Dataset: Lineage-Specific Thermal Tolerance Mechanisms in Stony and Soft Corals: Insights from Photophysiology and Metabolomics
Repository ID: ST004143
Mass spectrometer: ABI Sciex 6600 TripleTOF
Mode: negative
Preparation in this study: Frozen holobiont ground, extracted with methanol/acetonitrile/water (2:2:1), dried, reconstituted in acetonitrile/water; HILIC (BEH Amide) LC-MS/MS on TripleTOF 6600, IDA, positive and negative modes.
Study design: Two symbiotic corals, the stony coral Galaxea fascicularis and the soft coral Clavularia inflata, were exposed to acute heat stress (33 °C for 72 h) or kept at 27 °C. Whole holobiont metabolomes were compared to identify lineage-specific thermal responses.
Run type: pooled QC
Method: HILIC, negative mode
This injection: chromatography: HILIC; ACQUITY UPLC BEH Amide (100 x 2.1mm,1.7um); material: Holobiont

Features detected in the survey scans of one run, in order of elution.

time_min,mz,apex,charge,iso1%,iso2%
1.00,1011.456,1.4e4,1,50,96
1.00,463.128,9.9e3,-,-,-
1.00,481.195,9.5e3,-,-,-
1.00,415.143,8.7e3,-,-,-
1.00,257.227,5.9e3,-,-,-
1.00,543.117,5.2e3,-,-,-
1.00,864.502,4.8e3,-,-,-
1.00,474.211,4.2e3,-,-,-
1.00,473.146,3.6e3,-,-,-
1.00,439.137,3.3e3,-,-,-
1.00,856.622,3.1e3,-,-,-
1.01,571.305,2.0e4,1,43,-
1.01,379.112,1.5e4,-,-,-
1.01,569.291,1.3e4,-,-,-
1.01,509.271,1.3e4,1,23,-
1.01,465.129,9.9e3,-,-,-
1.01,852.603,8.9e3,-,-,-
1.01,155.070,8.1e3,-,-,-
1.01,479.195,7.6e3,-,-,-
1.01,417.147,6.4e3,-,-,-
1.01,399.270,6.1e3,-,-,-
1.01,373.068,2.8e3,-,-,-
1.02,824.573,2.6e4,1,44,-
1.02,299.199,1.7e4,-,-,-
1.02,511.286,1.6e4,1,26,-
1.02,393.224,1.5e4,-,-,-
1.02,348.259,1.4e4,-,-,-
1.02,800.542,4.4e3,-,-,-
1.03,515.144,1.6e4,-,-,-
1.03,854.619,1.5e4,1,62,-
1.03,829.573,1.3e4,-,-,-
1.03,890.568,9.8e3,1,64,73
1.03,630.315,5.0e3,-,-,-
1.03,345.083,4.4e3,-,-,-
1.03,498.114,4.4e3,-,-,-
1.03,226.306,3.9e3,-,-,-
1.04,865.507,3.0e4,1,52,24
1.04,864.560,7.9e3,-,-,-
1.04,129.055,7.4e3,-,-,-
1.04,236.092,7.0e3,-,-,-
